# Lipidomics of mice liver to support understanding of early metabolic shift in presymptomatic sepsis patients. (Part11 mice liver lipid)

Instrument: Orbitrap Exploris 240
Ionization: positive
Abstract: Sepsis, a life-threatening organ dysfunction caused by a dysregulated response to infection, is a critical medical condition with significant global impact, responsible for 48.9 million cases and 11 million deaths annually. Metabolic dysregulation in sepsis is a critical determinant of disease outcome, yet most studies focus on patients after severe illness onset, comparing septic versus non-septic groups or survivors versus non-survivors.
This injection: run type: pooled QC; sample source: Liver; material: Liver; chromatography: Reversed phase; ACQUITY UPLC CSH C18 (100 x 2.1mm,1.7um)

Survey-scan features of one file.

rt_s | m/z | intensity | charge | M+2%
119 | 375.095 | 1.4e7 | 1 | -
119 | 225.043 | 1.4e7 | - | -
119 | 281.052 | 9.0e6 | 1 | 19
119 | 446.121 | 8.7e6 | - | -
119 | 503.108 | 6.1e6 | 1 | -
120 | 554.176 | 1.3e9 | 1 | 34
120 | 371.101 | 1.1e9 | 1 | 19
120 | 537.149 | 2.9e8 | 1 | 32
120 | 519.139 | 1.1e8 | 1 | 30
120 | 355.070 | 8.9e7 | 1 | 19
120 | 223.064 | 5.0e7 | - | -
120 | 596.223 | 1.9e7 | - | -
120 | 297.082 | 1.5e7 | 1 | 15
120 | 315.093 | 1.4e7 | 1 | -
120 | 299.062 | 1.4e7 | 1 | 17
120 | 597.224 | 1.2e7 | 1 | 31
120 | 224.063 | 8.4e6 | - | -
120 | 225.061 | 8.2e6 | - | -
120 | 285.009 | 8.1e6 | - | -
120 | 203.086 | 7.7e6 | - | -
120 | 568.192 | 6.1e6 | 1 | 32
120 | 447.117 | 6.1e6 | - | -
121 | 202.078 | 4.3e7 | 1 | -
121 | 482.324 | 1.2e7 | 1 | -
129 | 686.574 | 1.0e7 | 1 | 10
130 | 691.529 | 9.5e6 | 1 | 9
130 | 353.266 | 6.2e6 | 1 | 2
130 | 745.514 | 5.3e6 | 1 | 11
134 | 371.101 | 8.6e7 | 1 | 18
134 | 355.070 | 1.2e7 | 1 | 17
134 | 440.410 | 4.8e7 | 1 | 5
136 | 540.124 | 5.7e6 | 1 | 32
145 | 429.089 | 1.1e7 | 1 | 24
145 | 582.207 | 7.8e6 | 1 | 37
145 | 447.099 | 5.3e6 | 1 | 25
155 | 469.081 | 5.2e6 | 1 | 24
155 | 447.099 | 5.2e6 | 1 | 25
174 | 650.125 | 1.1e7 | - | -
174 | 355.070 | 4.1e7 | 1 | 17
174 | 225.043 | 1.1e7 | - | -
174 | 285.010 | 7.1e6 | - | -
175 | 628.195 | 2.6e9 | 1 | 42
175 | 371.101 | 2.5e8 | 1 | 17
175 | 223.064 | 1.7e8 | - | -
175 | 611.168 | 1.3e8 | 1 | 38
175 | 656.226 | 1.1e8 | 1 | 44
175 | 202.078 | 8.7e7 | - | -
175 | 445.120 | 7.5e7 | 1 | 24
175 | 593.158 | 7.0e7 | 1 | 38
175 | 224.062 | 2.4e7 | 1 | -
175 | 203.086 | 2.2e7 | - | -
175 | 670.242 | 1.8e7 | - | -
175 | 633.150 | 1.7e7 | 1 | 43
175 | 299.062 | 9.0e6 | - | -
175 | 429.089 | 8.7e6 | 1 | -
175 | 684.257 | 8.2e6 | 1 | 37
175 | 297.083 | 7.3e6 | - | -
175 | 389.112 | 2.0e7 | 1 | 24
175 | 225.060 | 1.9e7 | - | -
175 | 671.242 | 1.4e7 | 1 | 35
175 | 241.074 | 1.0e7 | - | -
175 | 651.122 | 9.7e6 | 1 | -
175 | 642.210 | 5.1e6 | - | -
176 | 649.124 | 2.2e7 | - | -
182 | 614.142 | 6.6e6 | 1 | 39
189 | 381.298 | 1.9e7 | 1 | 3
189 | 742.637 | 1.1e7 | 1 | 12
189 | 801.576 | 5.6e6 | 1 | 15
190 | 747.592 | 6.7e6 | 1 | 12
191 | 614.143 | 2.5e7 | 1 | 41
193 | 445.120 | 1.7e8 | 1 | 25
193 | 522.204 | 1.6e8 | 1 | 27
193 | 550.236 | 1.2e7 | 1 | 24
193 | 429.089 | 7.8e6 | - | -
195 | 554.176 | 4.5e7 | 1 | 34
195 | 519.139 | 2.7e7 | 1 | 31
195 | 447.099 | 9.0e6 | 1 | 24
195 | 582.207 | 8.3e6 | 1 | 33
195 | 559.131 | 6.4e6 | 1 | 34
196 | 468.441 | 2.8e7 | 1 | 6
196 | 503.108 | 8.8e6 | 1 | 30
196 | 524.130 | 7.0e6 | 1 | 30
197 | 656.226 | 6.4e6 | 1 | 39
199 | 371.316 | 9.4e6 | 1 | 3
206 | 371.101 | 4.6e7 | 1 | 18
206 | 478.178 | 4.3e7 | 1 | 25
206 | 297.082 | 7.7e6 | - | -
206 | 656.226 | 8.3e6 | 1 | 29
206 | 593.158 | 6.3e6 | 1 | 29
206 | 431.068 | 5.5e6 | 1 | 26
206 | 521.118 | 5.1e6 | 1 | 28
207 | 538.145 | 1.4e7 | 1 | 36
207 | 630.171 | 8.0e6 | 1 | 47
214 | 538.145 | 1.7e8 | 1 | 34
214 | 521.118 | 1.3e8 | 1 | 33
214 | 566.176 | 1.4e7 | 1 | 37
214 | 299.062 | 5.7e6 | - | -
216 | 371.101 | 8.7e6 | 1 | 16
216 | 478.178 | 5.8e6 | 1 | 25
221 | 532.392 | 5.7e6 | 1 | -
223 | 730.245 | 1.1e8 | 1 | 51
223 | 758.276 | 3.5e7 | - | -
223 | 723.142 | 1.8e7 | - | -
223 | 746.259 | 1.2e7 | - | -
224 | 315.093 | 2.1e7 | 1 | -
224 | 729.225 | 5.5e6 | - | -
224 | 702.213 | 3.4e9 | 1 | 51
224 | 202.078 | 6.9e7 | 1 | -
224 | 445.120 | 5.9e7 | 1 | 19
224 | 667.177 | 5.6e7 | 1 | 45
224 | 371.101 | 5.3e7 | 1 | 15
224 | 685.187 | 3.6e7 | 1 | 60
224 | 223.064 | 2.5e7 | - | -
224 | 429.089 | 2.2e7 | 1 | 25
224 | 355.070 | 2.0e7 | 1 | 25
224 | 707.168 | 1.9e7 | 1 | 53
224 | 203.086 | 1.4e7 | - | -
224 | 725.142 | 1.4e7 | 1 | 23
224 | 299.062 | 1.3e7 | 1 | -
224 | 359.028 | 1.1e7 | - | -
224 | 463.131 | 9.4e6 | 1 | 22
224 | 285.010 | 6.9e6 | - | -
224 | 519.139 | 5.7e6 | - | -
225 | 744.261 | 2.5e7 | 1 | -
225 | 760.275 | 2.1e7 | 1 | 22
225 | 297.082 | 1.5e7 | 1 | -
225 | 724.143 | 1.3e7 | - | -
225 | 703.149 | 1.2e7 | 1 | -
225 | 225.043 | 9.5e6 | - | -
225 | 268.978 | 6.6e6 | - | -
225 | 448.118 | 6.4e6 | - | -
225 | 747.260 | 6.1e6 | 1 | -
225 | 704.316 | 5.2e6 | - | -
225 | 759.277 | 2.6e7 | - | -
226 | 593.158 | 3.4e7 | 1 | 41
227 | 628.194 | 1.8e7 | 1 | 41
227 | 633.150 | 6.6e6 | 1 | 37
227 | 656.226 | 6.3e6 | 1 | 42
237 | 688.161 | 2.2e7 | 1 | 51
241 | 732.223 | 5.7e6 | 1 | 56
246 | 667.176 | 3.3e7 | 1 | 51
246 | 730.245 | 8.5e6 | 1 | 43
246 | 595.137 | 8.2e6 | 1 | 43
248 | 202.078 | 5.0e6 | 1 | -
249 | 596.223 | 4.4e8 | 1 | 37
249 | 519.139 | 5.8e7 | 1 | 31
249 | 624.255 | 1.3e7 | 1 | 33
252 | 642.210 | 6.9e6 | 1 | 41
261 | 762.180 | 9.7e7 | 1 | 58
261 | 822.147 | 5.0e6 | - | -
263 | 783.109 | 5.1e6 | 1 | 64
263 | 790.212 | 1.5e7 | 1 | 57
267 | 445.120 | 7.0e6 | 1 | 25
267 | 552.197 | 9.5e7 | 1 | 35
267 | 371.101 | 1.7e7 | 1 | 18
273 | 640.195 | 6.5e6 | 1 | 43
273 | 612.163 | 2.8e8 | 1 | 43
273 | 595.137 | 1.4e7 | 1 | 40
282 | 552.197 | 2.7e7 | 1 | 38
283 | 446.121 | 5.3e6 | - | -
284 | 832.295 | 5.0e7 | 1 | 57
284 | 741.195 | 5.3e7 | 1 | 46
284 | 371.101 | 1.8e7 | 1 | 17
284 | 519.139 | 6.8e6 | 1 | -
284 | 285.010 | 6.3e6 | - | -
285 | 776.232 | 3.2e9 | 1 | 61
285 | 202.078 | 4.4e7 | 1 | -
285 | 818.280 | 2.1e7 | 1 | 63
285 | 355.070 | 1.5e7 | 1 | 30
285 | 445.120 | 1.4e7 | - | -
285 | 778.325 | 1.4e7 | 1 | -
285 | 299.062 | 1.3e7 | 1 | -
285 | 781.187 | 1.3e7 | 1 | 78
285 | 203.086 | 1.0e7 | - | -
285 | 359.029 | 8.3e6 | 1 | -
285 | 503.108 | 7.8e6 | 1 | -
285 | 803.245 | 6.1e6 | - | -
285 | 429.089 | 5.9e6 | - | -
285 | 389.112 | 5.6e6 | - | -
285 | 778.110 | 5.6e6 | - | -
285 | 268.978 | 5.5e6 | - | -
285 | 223.063 | 5.1e6 | - | -
286 | 804.264 | 1.5e8 | 1 | 60
286 | 797.161 | 1.8e7 | 1 | 69
286 | 225.043 | 5.8e6 | - | -
286 | 802.247 | 5.3e6 | - | -
286 | 790.249 | 5.3e6 | 1 | 45
287 | 670.467 | 8.1e6 | 1 | -
287 | 726.530 | 5.8e6 | - | -
290 | 552.197 | 1.6e7 | 1 | 30
295 | 762.180 | 1.6e8 | 1 | 58
295 | 745.154 | 7.0e6 | 1 | 49
295 | 790.211 | 1.2e7 | 1 | 55
297 | 836.199 | 8.6e6 | 1 | 70
299 | 519.139 | 5.7e6 | 1 | 32
303 | 804.554 | 5.2e6 | 1 | 15
315 | 686.182 | 1.9e7 | 1 | 49
315 | 669.156 | 6.8e6 | 1 | 41
315 | 780.554 | 2.6e7 | 1 | 15
317 | 818.242 | 5.4e6 | 1 | 61
